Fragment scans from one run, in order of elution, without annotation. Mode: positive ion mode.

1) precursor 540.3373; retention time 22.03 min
# MZ  I(rel)
369.2784  100
370.2890  35
469.3253  18
387.2889  17
355.2737  12
353.2474  11
487.3193  11
105.0684  11
337.2607  9
356.2534  7
488.3102  7
371.2529  7
426.1233  7
292.0666  6
489.2999  6
319.2311  6
119.0794  5
130.0509  5
93.0641  5
372.2581  5
135.0803  5
538.4426  5
373.2680  4
335.2151  4
538.3343  4
123.0757  3
151.1030  3
334.9731  3
111.0750  3
270.0239  3
508.3216  3
524.6067  3

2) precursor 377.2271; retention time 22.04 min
# MZ  I(rel)
377.2312  100
317.2074  34
294.2357  13
278.1505  13
275.1579  12
315.2143  11
375.2335  10
105.0654  9
361.2479  8
338.0009  8
92.0520  8
281.1884  8
250.0811  6
356.1193  6
317.0321  6
330.9630  5
365.8075  5
330.8576  4
360.1315  4
314.0211  4
108.0169  3
317.3307  3
337.1479  3
164.1687  3
279.1813  3
279.7815  2
350.1526  2

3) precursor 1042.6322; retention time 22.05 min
# MZ  I(rel)
1042.6277  100
1015.6023  2
608.3340  2
196.1727  1
413.1954  1
556.3428  1
525.2610  1
561.3748  1
1035.0773  1
357.1879  1
512.1452  1
519.3757  1
273.1008  1
429.1578  1
1036.6425  1
307.0433  1
327.0299  1
327.0957  1
360.9695  1
440.1712  1
583.2791  1
313.2500  1
477.2755  1
623.3672  1
814.6660  1
321.0941  1
364.1674  1
600.1917  1
111.0443  1
437.2163  1
722.2802  1
767.0743  1
265.0957  1
507.2034  1
509.3296  1
658.5146  1

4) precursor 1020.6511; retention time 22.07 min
# MZ  I(rel)
1002.6276  100
1020.6465  85
1003.6390  75
445.2769  44
1004.6502  35
332.1875  26
479.2723  25
592.3472  25
374.2444  22
558.3619  20
480.2574  19
304.2090  19
403.2299  18
547.3218  17
630.4146  16
375.2292  15
559.3528  14
575.3082  13
373.2201  13
628.3881  13
605.1516  12
631.5863  12
434.2607  12
518.3375  12
320.1683  11
618.3496  11
305.2064  10
629.4058  10
677.1896  10
709.3317  10
455.2726  10
886.4979  10
517.0676  9
111.0823  9
315.2462  9
516.3176  9

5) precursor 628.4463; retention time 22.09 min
# MZ  I(rel)
316.1150  100
335.2184  81
337.2398  49
611.4210  37
331.1937  37
278.1324  31
315.2095  24
338.2413  23
355.2623  23
333.1934  23
610.4188  22
381.1445  20
317.1248  20
609.3970  20
514.1142  18
328.9929  17
575.2396  17
512.2495  17
291.1833  16
332.1846  16
270.0261  16
542.9603  15
485.2253  15
329.0709  15
426.2006  15
319.9322  14
325.1960  14
345.2052  14
363.1455  14
379.2599  14
391.2516  14
440.7182  14
545.4088  14
318.2546  14
556.3981  14
331.0268  13

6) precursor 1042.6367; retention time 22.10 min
# MZ  I(rel)
1042.6304  100
520.1962  2
735.4118  2
316.1317  2
286.0299  2
175.0514  2
439.2688  2
501.3010  2
609.3732  2
677.1766  2
438.1573  2
603.3712  2
364.2253  2
515.2141  2
475.3009  2
920.5486  2
635.3026  1
645.1980  1
993.2773  1
444.2356  1
555.2906  1
930.5202  1
291.9571  1
507.7084  1
560.1863  1
878.5909  1
368.2575  1
794.2674  1
517.2047  1
545.3367  1
1037.7207  1
558.1434  1
737.4713  1
823.2336  1
902.2336  1
373.2709  1

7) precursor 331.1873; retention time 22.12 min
# MZ  I(rel)
331.1872  100
279.2277  15
105.0667  7
295.2242  7
277.2187  5
297.2393  4
123.1095  3
261.2203  3
98.9779  3
115.0762  3
109.1017  3
280.3237  2
107.0709  2
312.2196  2
313.1857  2
203.0810  2
294.9431  2
329.1736  1
95.0874  1
291.0250  1
248.0923  1
308.6941  1
137.1144  1
279.3515  1
329.4028  1
86.0770  1

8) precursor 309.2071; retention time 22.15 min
# MZ  I(rel)
123.0447  100
291.2235  46
105.0718  22
193.1231  21
107.0497  18
292.2099  16
95.0455  14
119.0845  12
275.1969  12
109.0538  11
124.0530  8
129.0711  8
277.2134  7
263.1949  7
157.0931  6
115.0502  6
93.0690  6
151.0806  5
122.0727  5
113.1233  5
125.0860  4
109.1142  4
273.1724  4
292.0469  4
194.1220  4
91.0480  4
110.0274  4
272.1922  4
108.1009  4
137.0550  4
121.0692  3
193.0380  3
118.0979  3
99.0801  3
147.1156  3
97.0380  3

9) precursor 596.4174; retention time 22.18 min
# MZ  I(rel)
355.2649  100
543.3651  32
105.0684  20
373.2719  18
356.2657  14
337.2469  13
544.3865  11
594.2925  8
331.1894  8
374.2742  8
349.1740  7
541.2582  7
270.0299  7
561.3651  7
562.2963  7
425.0238  6
333.2164  5
107.0914  5
141.1616  5
280.0843  5
347.1414  5
109.0237  5
203.1462  5
271.1929  5
391.2665  5
413.8372  5
307.1746  5
377.2404  5
270.1461  5
371.7003  5
405.1257  5
266.8927  4
127.1073  4
317.2125  4
135.1155  4
444.2710  4

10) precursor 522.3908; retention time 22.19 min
# MZ  I(rel)
522.3868  100
288.0841  22
270.0755  20
520.1692  12
331.1805  9
414.2947  9
404.1269  8
289.0799  7
330.1349  5
344.0800  5
317.2206  5
356.3198  4
469.3062  4
300.0908  4
271.0932  3
490.1638  3
415.3078  3
507.0840  3
176.0904  3
360.3174  3
446.1924  3
386.1123  2
424.2570  2
520.4042  2
335.2177  2
91.0555  2
118.0956  2
333.1839  2
315.1895  2
338.2364  2
252.0625  2
289.2545  2
307.0569  2
269.1026  2
279.2016  2
318.3176  2

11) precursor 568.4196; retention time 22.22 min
# MZ  I(rel)
355.2624  100
356.2675  21
373.2818  18
374.2826  11
125.0929  6
106.0549  5
535.4486  5
354.2566  4
513.1144  4
261.1133  4
385.1187  4
95.0879  4
97.1000  4
359.2838  4
374.1758  4
114.0585  4
253.1102  4
371.2266  3
285.1886  3
309.1491  3
341.3187  3
391.2748  3
121.1042  3
270.0461  3
386.6779  3
551.4404  3
146.0782  3
532.1911  3
549.3289  3
323.2619  3
343.3580  3
436.3257  3
357.2714  3
363.1967  3
386.3352  3
450.1026  3

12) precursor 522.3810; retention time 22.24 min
# MZ  I(rel)
522.3857  100
288.0860  49
520.1835  28
270.0698  16
414.2950  16
404.1278  9
330.1387  9
106.0765  9
344.0680  7
272.0750  6
300.1118  5
469.3298  5
318.2186  5
446.1960  5
415.3109  5
275.1880  4
316.1184  4
331.1847  4
332.1730  4
312.0497  3
313.1451  3
116.0531  3
299.1983  3
109.1076  3
119.0807  3
301.0654  3
451.8197  3
478.6871  3
378.1580  3
415.1323  3
389.2887  3
136.0544  3
289.1094  3
374.1314  3
489.3203  3
153.0321  3

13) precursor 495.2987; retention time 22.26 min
# MZ  I(rel)
130.0418  100
299.2591  9
357.1997  8
339.2679  8
493.2253  8
248.0537  7
126.0034  5
133.1073  5
334.2417  5
441.3480  5
389.2685  5
343.2120  5
290.0981  5
305.2083  5
105.0645  5
321.1936  5
429.2445  5
493.3742  5
371.1966  4
123.0612  4
320.2156  4
365.2238  4
171.1038  4
289.9818  4
467.1730  4
454.2577  4
129.0760  4
268.0868  4
319.2818  4
341.1138  4
134.9585  4
331.1823  4
334.1004  4
113.0099  4
351.1910  4
381.2787  4

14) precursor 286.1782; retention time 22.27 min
# MZ  I(rel)
286.1782  100
284.3246  15
105.0651  10
117.0521  2
211.1769  2
123.0038  2
139.1258  2
91.0518  2
144.0817  2
143.0706  2
284.1953  1
96.0711  1
187.0577  1
251.1381  1
272.8351  1
162.8386  1

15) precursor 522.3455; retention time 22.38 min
# MZ  I(rel)
522.3510  100
331.1859  11
288.0807  10
520.1863  8
270.0727  5
404.1242  4
332.1812  3
330.1249  3
344.0749  2
333.1906  1
315.1844  1
300.0833  1
332.3316  1
446.1955  1
335.2325  1
349.1708  1
423.2512  1
105.0684  1
289.1013  1
359.1179  1
376.0951  1
129.1013  1
291.1935  1
405.1121  1
136.0556  1
274.1814  1
267.1638  1
519.2955  1
271.0855  1
102.0609  1
316.1808  1
389.1457  1
127.0641  1
317.2181  1
353.2287  1
520.3806  1

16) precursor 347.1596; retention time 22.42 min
# MZ  I(rel)
105.0632  100
299.1435  70
141.1288  65
114.0652  64
104.0613  59
308.1178  59
108.0652  58
332.2910  58
284.1517  49
330.2339  45
329.1121  42
328.1954  33
112.0349  29
278.2083  26
343.1982  25
98.8946  22
319.7062  22
321.2759  9

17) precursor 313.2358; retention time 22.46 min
# MZ  I(rel)
313.2358  100
293.1970  14
95.0794  14
297.2626  12
267.2290  10
295.2090  9
294.0883  9
167.1015  7
279.2268  6
286.1826  6
283.0956  6
105.0787  5
178.1263  5
96.0805  5
115.0837  5
243.1998  5
109.0967  4
161.1113  4
296.0429  3
263.2353  3
141.1004  3
192.1514  2
107.0343  1
263.7076  1

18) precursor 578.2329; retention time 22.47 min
# MZ  I(rel)
270.0321  100
331.1838  96
414.2975  58
332.1916  20
152.0145  16
293.2141  14
432.3138  12
546.3857  11
271.0384  9
335.2121  9
133.1035  6
545.3625  5
412.2603  4
337.2566  4
353.2176  4
109.1136  4
272.0313  4
331.0256  4
391.2006  4
564.3951  3
284.1154  3
523.6916  3
297.1141  3
486.2722  3

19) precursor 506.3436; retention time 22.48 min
# MZ  I(rel)
414.2921  100
339.2713  74
415.2948  48
331.1844  48
107.0789  34
416.2977  29
285.1033  28
428.2616  26
348.1640  26
347.1303  23
489.2333  23
317.2122  23
126.0400  22
130.0419  22
332.2284  22
504.2915  22
351.2000  22
490.1689  22
369.2618  21
109.1001  21
341.0884  21
345.1773  21
391.0055  21
337.1557  20
488.3321  20
386.1091  19
449.1469  19
265.1827  18
451.4530  18
304.1478  18
355.2529  18
360.2156  18
411.2884  18
473.3596  18
475.2310  18
169.1193  17

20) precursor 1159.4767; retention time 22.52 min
# MZ  I(rel)
1159.4746  100
539.1907  19
711.2708  13
557.2186  12
816.3265  12
644.2492  12
1155.5073  11
797.3167  10
729.2809  9
385.1497  9
815.3575  9
505.3027  9
414.3071  9
542.1493  8
1156.5565  8
1018.1361  7
281.0867  7
454.1778  7
472.2198  7
699.2284  7
987.4332  7
333.2206  7
357.1834  7
883.3781  7
369.1389  6
331.1820  6
488.3633  6
583.2519  6
805.2364  6
285.9942  6
645.2451  6
737.0069  6
293.2251  6
444.3650  6
490.0711  6
605.1617  6

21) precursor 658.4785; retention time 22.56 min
# MZ  I(rel)
101.0568  100
335.2191  47
363.2537  24
658.4756  20
278.0837  17
395.2846  17
359.1270  16
625.3802  15
331.1980  14
270.0367  14
641.4634  14
332.1638  14
336.2353  14
295.2226  14
98.0590  13
333.2271  12
270.1456  11
265.0076  10
279.2330  10
319.2158  10
300.9586  10
353.1863  10
603.3433  10
452.1237  10
291.2386  9
656.5387  9
117.0898  9
354.2169  9
357.1828  9
365.1441  9
461.3427  9
141.9673  9
338.1234  9
345.1546  9
426.1777  9
444.3193  9

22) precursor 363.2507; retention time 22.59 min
# MZ  I(rel)
363.2519  100
91.0497  6
329.2101  6
120.0771  5
276.0976  5
347.3424  5
105.0519  5
319.1240  5
303.2002  4
346.2603  4
299.1812  4
131.0749  4
336.9050  4
294.2121  3
344.2697  3
259.1326  3
348.1938  3
113.9849  3
345.3385  2
361.3191  2
279.1853  2
344.1098  1
249.9954  1
239.8745  1

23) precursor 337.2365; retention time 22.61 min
# MZ  I(rel)
335.2181  100
303.2156  30
295.1030  29
107.0826  28
318.1195  25
258.9597  21
103.0038  20
113.0531  20
106.0555  20
164.1118  19
285.2145  18
267.2025  16
131.0387  16
304.2581  16
319.1937  14
320.1327  11
95.1270  9
97.0857  9
126.9815  7
302.7599  7
333.6642  7
262.8506  6
334.9721  5
333.3639  4

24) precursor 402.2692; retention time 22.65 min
# MZ  I(rel)
338.2608  100
112.0384  42
145.1583  39
339.2553  39
121.0715  36
288.2460  36
329.1332  36
400.3536  35
400.2814  33
354.2313  32
275.2020  30
297.2859  30
317.2148  30
341.2711  30
382.3209  30
398.8821  28
223.9155  28
341.0999  28
102.0650  27
277.2120  26
288.0611  26
343.2850  26
129.0185  24
386.2991  24
331.2796  23
344.3366  23
119.0805  22
270.1436  22
353.2568  21
369.2313  21
261.2126  20
355.4108  19
384.2520  19
339.4192  15
387.1839  15
399.8160  15

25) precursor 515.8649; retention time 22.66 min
# MZ  I(rel)
270.0272  100
394.1998  79
514.3546  54
370.3011  50
105.0696  44
374.1735  42
131.1552  41
223.1183  41
232.1142  40
119.1005  39
267.1898  36
167.0835  34
267.1248  34
108.0726  33
240.1262  33
479.2482  33
450.2534  32
369.1231  31
395.1997  30
118.0394  30
293.1258  30
309.2204  30
357.2867  30
430.2832  30
294.2172  28
429.2235  28
423.3928  28
443.3307  27
457.3146  27
353.2288  26
513.4260  26
377.2044  26
324.3130  25
352.1766  24
458.2472  24
499.2943  24

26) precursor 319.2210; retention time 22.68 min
# MZ  I(rel)
319.2254  100
317.1251  69
109.0953  57
110.0996  38
127.0573  38
51.0252  37
283.1932  32
258.1962  31
105.0647  30
119.0850  30
302.1676  28
285.2188  26
91.0445  26
261.2412  26
108.0495  23
155.0632  20
77.0590  16
126.0069  12
275.2389  12
95.0751  8
303.1289  7

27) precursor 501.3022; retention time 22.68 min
# MZ  I(rel)
501.3094  100
499.2148  11
105.0610  10
499.3717  9
321.1930  8
414.2578  7
435.2276  7
95.0830  6
272.1601  5
280.1464  5
299.1357  5
325.2125  5
179.1847  5
277.2136  5
422.1181  5
433.2778  5
354.3307  5
265.1396  5
337.2228  5
384.1299  5
467.1540  5
306.0346  4
459.1291  4
470.2064  4
154.0980  4
376.2530  4
387.1585  4
463.1851  4
109.0928  4
436.2145  4
274.1301  4
380.1919  4
106.0751  4
112.0792  4
312.2225  4
282.2957  4

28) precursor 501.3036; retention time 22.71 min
# MZ  I(rel)
105.0688  100
107.0439  73
357.2699  67
407.3148  67
271.2354  63
299.2568  62
92.0495  61
356.3436  61
498.4874  61
309.1947  60
356.2593  58
358.2067  56
97.0050  55
297.2440  55
317.2037  55
132.0340  52
331.1336  52
284.0405  50
298.3069  50
301.9081  50
469.1859  50
109.1095  49
327.0724  49
307.2085  48
414.2581  48
418.1527  48
435.2173  48
456.2585  46
326.2186  45
376.2405  45
413.2877  45
304.1153  44
364.2398  44
371.1350  44
499.3348  44
296.2271  42

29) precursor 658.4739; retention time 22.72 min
# MZ  I(rel)
101.0568  100
270.0296  14
293.2034  11
413.1888  11
655.4006  9
656.3851  9
319.1078  9
642.4466  9
102.0583  8
623.2748  7
340.2462  7
333.1988  6
621.4174  6
309.2091  6
621.0904  6
335.2115  5
295.1761  5
366.2399  5
273.2264  5
299.2391  5
449.2928  5
341.2531  5
353.2001  5
431.2698  5
613.9783  5
415.2729  5
469.1970  5
629.3334  5
539.3848  4
545.3710  4
599.3055  4
641.4549  4
316.1369  4
343.2451  4
437.2343  4
523.1475  4

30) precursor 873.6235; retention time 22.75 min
# MZ  I(rel)
412.2810  100
858.5839  77
857.5961  68
413.2844  60
839.5556  53
337.2527  49
822.5995  42
488.2857  42
355.2795  37
840.5453  29
356.2726  27
338.2519  27
501.2884  26
339.2646  25
103.0522  21
771.3337  21
529.2677  21
599.4099  21
821.5939  21
466.3302  20
412.4319  19
603.3626  18
431.2907  17
524.2908  17
735.7498  17
517.6982  17
411.2805  16
502.3044  16
804.6046  16
543.2885  16
296.1866  15
758.4755  15
385.2639  15
465.7399  15
803.7599  15
503.3340  14

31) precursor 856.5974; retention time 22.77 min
# MZ  I(rel)
413.2780  100
821.5711  77
356.2582  66
412.2881  64
803.5754  60
319.2350  53
839.5896  40
337.2458  38
355.2620  37
501.3171  35
785.5573  34
379.2616  28
380.2474  28
804.5709  27
840.5757  26
440.2279  21
414.2879  20
320.2487  20
345.1086  19
437.1947  19
132.1006  19
465.2719  19
786.5518  19
399.1291  18
405.2116  18
357.2730  17
494.1404  17
822.5299  17
482.2933  16
339.2398  16
389.1782  16
395.1378  16
430.2717  16
605.1580  16
530.1335  16
268.0859  15

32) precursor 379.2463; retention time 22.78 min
# MZ  I(rel)
379.2439  100
319.2315  19
377.2516  13
320.2327  10
295.0488  6
105.0774  5
106.0758  5
270.0275  5
283.2179  5
363.2805  5
144.0462  4
303.1614  4
282.2411  4
299.1082  4
344.1557  4
133.0926  4
162.1379  3
291.1753  3
349.1903  3
336.2591  3
276.0580  3
362.2420  3
343.3625  3
277.2155  3
319.3817  2
300.0951  2
318.9212  2
341.2109  2
127.0668  2
104.9214  1
316.0919  1
247.1073  1
117.1509  1

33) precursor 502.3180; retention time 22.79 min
# MZ  I(rel)
502.3230  100
413.2604  49
315.1909  9
414.2689  9
292.0746  9
172.1247  8
291.1427  8
500.3134  7
297.1199  7
500.4644  6
266.1270  6
386.1662  6
410.1823  6
317.8620  5
369.3793  5
131.0508  5
500.6697  5
457.3488  5
484.3185  5
469.3173  5
415.2721  4
105.0778  4
483.3366  4
109.1198  4
263.1203  4
336.2533  4
345.1043  4
357.1294  4
258.2275  4
350.2883  4
449.3134  4
277.2458  4
251.1769  4
264.0349  4
296.2531  4
356.2664  4

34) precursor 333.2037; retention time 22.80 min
# MZ  I(rel)
333.2036  100
271.2439  15
130.0353  11
296.2297  9
293.0858  6
144.0691  6
194.0066  5
113.0319  5
331.2113  5
270.2366  4
313.0609  4
295.2383  4
273.2096  4
290.0673  4
296.1342  4
313.2655  4
258.7406  3
93.0659  3
301.2197  3
300.0924  3
278.2076  3
299.0206  3
280.1229  3
287.9057  2
317.6931  2
298.7265  1
326.6761  1
280.2498  1
313.8903  1
316.2530  1

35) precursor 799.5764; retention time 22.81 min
# MZ  I(rel)
373.2740  100
355.2700  54
356.2647  54
374.2815  25
501.2988  15
337.2401  12
746.5332  11
471.2950  10
782.5621  10
391.2563  9
116.0925  9
352.1941  9
504.6790  9
392.0798  8
489.2819  8
764.5680  8
290.1744  8
255.1606  7
508.1295  7
313.1795  7
330.2279  7
469.2805  7
105.0676  7
95.0833  7
319.2451  7
480.2033  7
706.5222  7
721.2745  7
210.0111  7
295.1998  6
316.1843  6
351.2294  6
572.3692  6
338.2760  6
376.9889  6
765.5665  6

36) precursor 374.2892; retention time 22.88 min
# MZ  I(rel)
114.0855  100
356.2591  58
174.1098  53
314.2654  51
355.2885  42
330.2636  40
295.2195  38
117.0631  32
308.2243  32
339.1936  31
97.0413  30
97.0908  30
303.2225  30
312.2612  29
110.1025  28
116.0681  28
123.0377  28
272.2335  27
105.0670  26
297.2118  26
266.0092  25
314.0730  25
359.0720  25
372.2917  25
106.0675  24
259.2348  24
109.0316  24
278.2303  23
354.2670  23
112.0775  22
340.1948  21
230.1289  20
294.9452  19
318.1329  19
308.0855  18
175.0015  17

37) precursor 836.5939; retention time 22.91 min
# MZ  I(rel)
836.6005  100
337.2422  40
496.3422  40
527.3075  34
528.0804  29
524.3290  27
539.3067  26
295.1611  24
353.2237  24
369.3171  24
525.1556  23
441.2356  22
525.2722  21
117.0975  21
550.4913  21
133.0860  21
431.2584  19
464.2663  19
685.3802  18
456.2729  18
397.2434  17
335.2273  17
423.2940  17
467.4201  17
523.0236  17
680.5670  17
131.0452  16
467.3313  16
739.4051  16
517.3266  15
732.5059  15
831.4706  15
315.0934  15
306.0045  14
315.3727  14
354.0456  14

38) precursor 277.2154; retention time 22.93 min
# MZ  I(rel)
105.0668  100
95.0765  27
118.0839  27
91.0541  24
121.1074  22
117.1315  7
93.0579  6

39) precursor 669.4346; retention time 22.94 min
# MZ  I(rel)
357.2006  100
358.2072  15
335.2217  13
359.2173  13
356.0594  5

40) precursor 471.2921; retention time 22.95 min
# MZ  I(rel)
471.2978  100
358.2116  62
335.2173  30
337.2381  28
359.2097  24
105.0671  5
357.1967  5
454.2840  4
293.1942  3
360.2127  3
289.0898  3
307.2206  3
338.2525  3
110.9360  3
469.3082  3
444.1454  3
91.0512  2
169.1211  2
112.0744  2
269.1548  2
125.0712  2
359.0896  2
451.3353  2
108.0873  2
135.1024  2
324.2011  2
423.2543  2
264.1412  2
278.2386  2
393.2677  2
435.6590  2
236.1129  2
265.2394  2

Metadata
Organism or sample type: Bacteria (unidentified marine isolate)
Acquired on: micrOTOF-Q II
Method: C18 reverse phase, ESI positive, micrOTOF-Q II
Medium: A1 liquid medium
Insecticidal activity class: C
Material: bacterial culture extract
Extract: ethyl acetate
Title: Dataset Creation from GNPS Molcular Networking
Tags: Marine, Bacteria
